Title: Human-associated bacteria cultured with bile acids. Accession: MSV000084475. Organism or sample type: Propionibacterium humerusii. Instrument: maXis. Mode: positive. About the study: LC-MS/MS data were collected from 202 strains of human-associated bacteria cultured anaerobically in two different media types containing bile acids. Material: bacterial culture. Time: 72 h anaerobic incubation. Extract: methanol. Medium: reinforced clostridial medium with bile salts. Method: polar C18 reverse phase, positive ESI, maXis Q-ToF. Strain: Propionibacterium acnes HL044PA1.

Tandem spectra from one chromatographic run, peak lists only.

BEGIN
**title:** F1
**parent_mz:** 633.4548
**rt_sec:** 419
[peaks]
mass = 90.9759, height = 225
mass = 147.0512, height = 53
mass = 158.9637, height = 445
mass = 184.8708, height = 50
mass = 184.8890, height = 43
mass = 226.8768, height = 112
mass = 226.9513, height = 762
mass = 249.0027, height = 48
mass = 281.8814, height = 40
mass = 294.8642, height = 184
mass = 299.1165, height = 57
mass = 428.8386, height = 40
mass = 566.3405, height = 46
mass = 633.4556, height = 999
END

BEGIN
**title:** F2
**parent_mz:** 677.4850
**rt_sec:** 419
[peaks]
mass = 128.9508, height = 52
mass = 184.8935, height = 62
mass = 200.9530, height = 999
mass = 202.9589, height = 35
mass = 238.1052, height = 37
mass = 336.9269, height = 214
mass = 378.9147, height = 37
mass = 404.9178, height = 51
mass = 407.2245, height = 37
mass = 407.2552, height = 36
mass = 609.3687, height = 51
mass = 675.4194, height = 70
mass = 675.4741, height = 39
mass = 677.4819, height = 601
END

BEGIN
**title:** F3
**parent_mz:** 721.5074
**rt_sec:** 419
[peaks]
mass = 174.9532, height = 272
mass = 175.0560, height = 134
mass = 200.9480, height = 287
mass = 242.9451, height = 147
mass = 287.1543, height = 104
mass = 310.9280, height = 427
mass = 318.8587, height = 108
mass = 446.8888, height = 117
mass = 515.9658, height = 117
mass = 685.4377, height = 289
mass = 704.9976, height = 108
mass = 718.4146, height = 114
mass = 719.5002, height = 166
mass = 721.5103, height = 999
END

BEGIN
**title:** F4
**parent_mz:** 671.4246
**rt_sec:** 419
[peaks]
mass = 90.9764, height = 101
mass = 200.9522, height = 317
mass = 226.9532, height = 103
mass = 264.9262, height = 80
mass = 268.9498, height = 46
mass = 279.1617, height = 63
mass = 280.1620, height = 49
mass = 307.2389, height = 53
mass = 360.2129, height = 75
mass = 386.8833, height = 46
mass = 468.9606, height = 48
mass = 541.2798, height = 42
mass = 616.3651, height = 85
mass = 671.4252, height = 999
END

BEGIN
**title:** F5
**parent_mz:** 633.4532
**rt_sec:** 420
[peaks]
mass = 84.0801, height = 59
mass = 90.9757, height = 306
mass = 158.9647, height = 442
mass = 159.9690, height = 49
mass = 226.9518, height = 742
mass = 290.8623, height = 55
mass = 294.8647, height = 126
mass = 295.8649, height = 67
mass = 302.9039, height = 56
mass = 362.8570, height = 131
mass = 362.9300, height = 95
mass = 365.0086, height = 57
mass = 563.3876, height = 53
mass = 633.4561, height = 999
END

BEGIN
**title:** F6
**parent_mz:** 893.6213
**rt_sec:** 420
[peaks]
mass = 200.9458, height = 73
mass = 216.9234, height = 111
mass = 226.9545, height = 248
mass = 336.9137, height = 76
mass = 352.9142, height = 121
mass = 362.9294, height = 71
mass = 420.9052, height = 76
mass = 488.7743, height = 81
mass = 524.8169, height = 82
mass = 556.8730, height = 71
mass = 713.4798, height = 166
mass = 854.8375, height = 86
mass = 891.6162, height = 75
mass = 893.6152, height = 999
END

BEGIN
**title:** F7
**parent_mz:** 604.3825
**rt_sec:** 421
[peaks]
mass = 128.9507, height = 38
mass = 200.9532, height = 227
mass = 226.9531, height = 46
mass = 252.8748, height = 15
mass = 264.9323, height = 18
mass = 279.1577, height = 33
mass = 352.8172, height = 13
mass = 384.7803, height = 14
mass = 455.2927, height = 13
mass = 474.2415, height = 16
mass = 546.3046, height = 18
mass = 548.3206, height = 60
mass = 602.3666, height = 104
mass = 604.3821, height = 999
END

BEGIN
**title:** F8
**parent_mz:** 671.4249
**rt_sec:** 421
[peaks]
mass = 91.0394, height = 26
mass = 200.9487, height = 89
mass = 336.9339, height = 34
mass = 359.8050, height = 26
mass = 360.2147, height = 628
mass = 361.2165, height = 118
mass = 362.2176, height = 29
mass = 407.2408, height = 478
mass = 408.2435, height = 172
mass = 604.3799, height = 433
mass = 605.3871, height = 63
mass = 606.3848, height = 56
mass = 615.3716, height = 28
mass = 671.4230, height = 999
END

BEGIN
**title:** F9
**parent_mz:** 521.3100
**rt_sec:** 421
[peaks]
mass = 184.8848, height = 44
mass = 189.0878, height = 25
mass = 246.8819, height = 25
mass = 293.1147, height = 31
mass = 359.0226, height = 25
mass = 408.3141, height = 23
mass = 435.2346, height = 34
mass = 453.2430, height = 32
mass = 465.2476, height = 85
mass = 466.2491, height = 59
mass = 467.2505, height = 33
mass = 518.4750, height = 33
mass = 519.3056, height = 24
mass = 521.3090, height = 999
END

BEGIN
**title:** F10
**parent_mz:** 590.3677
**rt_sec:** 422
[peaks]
mass = 151.0758, height = 323
mass = 184.8900, height = 136
mass = 200.9511, height = 102
mass = 252.8749, height = 367
mass = 266.1495, height = 78
mass = 279.1567, height = 999
mass = 280.1668, height = 197
mass = 320.8647, height = 129
mass = 329.1694, height = 81
mass = 407.2419, height = 226
mass = 422.2610, height = 115
mass = 521.3140, height = 323
mass = 523.3284, height = 219
mass = 590.3651, height = 617
END
